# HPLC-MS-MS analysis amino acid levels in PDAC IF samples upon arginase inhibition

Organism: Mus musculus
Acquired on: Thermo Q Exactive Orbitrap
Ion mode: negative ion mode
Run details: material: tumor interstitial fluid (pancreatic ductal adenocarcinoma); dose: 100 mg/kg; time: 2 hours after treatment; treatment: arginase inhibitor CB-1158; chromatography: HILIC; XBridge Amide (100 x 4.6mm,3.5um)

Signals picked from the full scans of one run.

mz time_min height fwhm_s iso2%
65.0162 3.20 2.1e4 31 -
243.0275 3.22 3.6e4 109 -
277.0071 3.22 2.4e4 38 -
89.0276 3.24 3.8e4 20 -
156.9857 3.24 3.6e4 15 -
119.0315 3.24 2.2e4 19 -
271.2278 3.24 2.0e4 27 -
367.3586 3.24 1.5e4 22 -
489.2778 3.27 7.3e5 11 8
144.9648 3.27 1.0e5 11 -
65.0163 3.27 1.7e4 15 -
213.1860 3.27 1.6e4 17 -
232.1708 3.30 4.9e4 21 -
462.2918 3.30 4.1e4 9 -
283.1094 3.30 2.2e4 9 -
337.3114 3.30 2.0e4 11 -
339.3274 3.30 1.8e4 11 -
298.9432 3.32 4.7e5 11 4
473.3098 3.32 2.4e5 11 -
457.2785 3.32 1.6e5 9 -
445.2784 3.32 8.8e4 9 -
461.2101 3.32 4.8e4 11 -
479.3206 3.32 4.8e4 8 -
431.2627 3.32 4.7e4 15 -
279.1238 3.32 3.3e4 11 -
465.3397 3.32 2.3e4 8 -
487.3252 3.32 2.2e4 9 -
451.3259 3.32 1.8e4 8 -
265.0750 3.35 5.6e5 34 -
91.0221 3.35 2.6e5 6 -
361.2024 3.35 2.1e5 11 -
265.1082 3.35 2.1e5 11 -
261.1861 3.35 1.4e5 16 -
403.2318 3.35 1.1e5 11 -
316.0179 3.35 8.7e4 14 -
167.0714 3.35 8.7e4 15 -
409.2787 3.35 6.0e4 9 -
215.0149 3.35 4.3e4 31 -
423.2941 3.35 3.5e4 9 -
349.2421 3.35 3.1e4 6 -
341.1799 3.35 2.8e4 9 -
437.3102 3.35 2.3e4 6 -
435.2945 3.35 1.6e4 6 -
303.0487 3.35 1.6e4 36 -
314.0781 3.38 5.4e5 22 -
241.0566 3.38 4.4e5 29 -
315.0753 3.38 3.3e5 23 -
321.2108 3.38 2.9e5 22 -
149.0097 3.38 2.9e5 16 -
347.1868 3.38 1.8e5 12 -
297.0474 3.38 1.8e5 31 -
224.0278 3.38 1.3e5 33 -
389.2161 3.38 1.2e5 14 -
381.2472 3.38 1.0e5 12 -
365.0341 3.38 8.9e4 12 -
475.2895 3.38 5.9e4 15 -
89.0222 3.38 4.9e4 67 -
365.2372 3.38 4.5e4 9 -
261.0574 3.38 3.1e4 9 -
407.2629 3.38 2.8e4 9 -
227.0592 3.38 2.4e4 6 -
121.0140 3.38 2.4e4 20 -
463.2893 3.38 2.3e4 6 -
217.0117 3.38 2.3e4 78 -
186.0773 3.38 1.8e4 51 -
240.0587 3.40 6.7e5 16 -
166.0405 3.40 4.1e5 16 -
225.0621 3.40 2.8e5 16 -
489.3950 3.40 2.3e5 12 -
473.4004 3.40 1.3e5 10 -
351.2212 3.40 1.3e5 16 -
487.3793 3.40 7.5e4 10 -
141.0117 3.40 6.2e4 37 -
437.2586 3.40 5.0e4 9 -
259.1704 3.40 3.5e4 9 -
150.0092 3.40 3.3e4 9 -
120.0204 3.40 3.0e4 29 -
225.0254 3.42 8.6e4 12 -
156.9979 3.42 5.5e4 10 -
120.0166 3.42 4.2e4 15 -
178.8437 3.42 3.3e4 7 -
165.0482 3.42 2.6e4 6 -
158.9391 3.45 6.4e5 35 -
257.8192 3.45 1.7e5 7 -
255.8223 3.45 1.4e5 10 -
137.8919 3.45 1.0e5 32 -
265.1361 3.45 9.3e4 6 -
153.8687 3.45 8.7e4 17 -
159.9393 3.45 8.2e4 32 -
338.2089 3.45 8.1e4 15 -
266.8883 3.45 6.0e4 9 -
423.2214 3.45 4.8e4 10 -
264.8909 3.45 4.8e4 7 -
227.0335 3.45 4.1e4 6 -
135.8948 3.47 3.5e5 32 -
86.0074 3.47 2.4e5 10 -
100.9460 3.47 2.3e5 10 -
323.1901 3.47 1.7e5 17 -
194.9059 3.47 1.5e5 10 -
148.9526 3.47 1.3e5 10 -
105.9894 3.47 9.2e4 9 -
317.1761 3.47 8.1e4 12 -
220.9414 3.47 3.7e4 10 -
467.2661 3.47 3.7e4 7 -
443.2470 3.50 3.5e5 7 -
229.0175 3.50 3.2e5 10 -
396.2476 3.50 2.5e5 19 -
132.9003 3.50 1.8e5 20 -
277.0525 3.50 1.6e5 10 -
259.0992 3.50 1.5e5 9 -
199.8050 3.50 1.1e5 10 -
265.1596 3.50 9.2e4 7 -
299.0060 3.50 5.4e4 7 -
265.1801 3.50 4.7e4 6 -
295.1851 3.50 4.4e4 10 -
180.8403 3.50 3.6e4 9 -
449.3414 3.52 3.1e5 14 -
215.0021 3.52 2.9e5 21 -
473.2837 3.52 2.6e5 14 -
417.2112 3.52 2.2e5 11 -
242.1763 3.52 1.9e5 9 -
351.0188 3.52 1.9e5 13 -
218.9971 3.52 1.5e5 18 -
423.1627 3.52 1.0e5 6 -
160.8421 3.52 5.1e4 7 -
79.9558 3.55 5.0e5 14 -
197.8079 3.55 2.8e5 19 -
195.8109 3.55 2.5e5 10 -
377.0712 3.55 2.4e5 11 -
381.2317 3.55 2.2e5 16 -
457.2271 3.55 2.1e5 10 -
409.1479 3.55 1.4e5 6 -
79.9547 3.55 1.4e5 17 -
473.3837 3.57 6.6e5 10 -
418.2153 3.57 4.5e5 11 -
333.1528 3.57 4.2e5 16 -
417.5616 3.57 4.1e5 14 -
373.2956 3.57 3.8e5 15 -
339.9786 3.57 3.0e5 13 -
417.0277 3.57 2.4e5 9 -
291.1642 3.57 1.8e5 21 -
367.2322 3.57 1.3e5 18 -
335.0596 3.57 1.1e5 14 -
417.0980 3.59 7.6e5 14 -
421.3092 3.59 6.8e5 10 -
233.1547 3.59 5.2e5 16 -
315.1367 3.59 5.2e5 11 -
417.0139 3.59 4.8e5 8 -
307.1954 3.59 4.6e5 19 -
337.2061 3.59 4.3e5 19 -
379.2623 3.59 4.2e5 17 -
431.3379 3.59 4.1e5 14 -
104.5833 3.59 3.9e5 11 -
249.1497 3.59 3.5e5 13 -
283.1372 3.59 3.1e5 24 -
401.3276 3.59 2.9e5 18 -
309.1529 3.59 2.8e5 11 -
98.3213 3.59 2.5e5 14 -
437.2892 3.59 2.2e5 10 -
419.0985 3.59 2.2e5 10 -
337.1843 3.59 1.9e5 11 -
245.0836 3.59 1.9e5 14 -
393.4910 3.59 1.6e5 14 -
349.0018 3.59 1.5e5 10 -
183.0110 3.59 1.5e5 9 -
101.2600 3.59 1.5e5 8 -
247.1704 3.59 1.3e5 10 -
119.0501 3.59 1.2e5 7 -
76.3058 3.59 1.0e5 7 -
333.2473 3.59 1.0e5 10 -
367.3598 3.62 7.4e5 8 -
357.2806 3.62 6.8e5 10 -
417.5467 3.62 6.6e5 14 -
361.1886 3.62 5.2e5 10 -
339.3268 3.62 5.0e5 11 -
397.2269 3.62 4.9e5 13 -
337.3119 3.62 4.8e5 12 -
375.1632 3.62 3.7e5 17 -
261.1346 3.62 3.3e5 12 -
323.1688 3.62 3.0e5 8 -
157.1234 3.62 2.7e5 22 -
307.1585 3.62 2.5e5 10 -
447.3335 3.62 2.5e5 13 -
459.3334 3.62 2.3e5 8 -
365.1339 3.62 1.8e5 7 -
221.1551 3.62 1.8e5 7 -
279.1271 3.62 1.6e5 10 -
100.7371 3.62 1.5e5 10 -
435.2896 3.62 1.4e5 10 -
72.8018 3.62 1.3e5 8 -
237.1168 3.62 1.3e5 11 -
61.0166 3.62 1.2e5 21 -
461.3478 3.64 6.2e5 10 -
417.0839 3.64 4.7e5 8 -
355.2653 3.64 4.5e5 8 -
60.0155 3.64 4.2e5 17 -
369.0507 3.64 2.9e5 10 -
389.0811 3.64 2.7e5 10 -
303.2002 3.64 2.7e5 15 -
168.9895 3.64 2.5e5 8 -
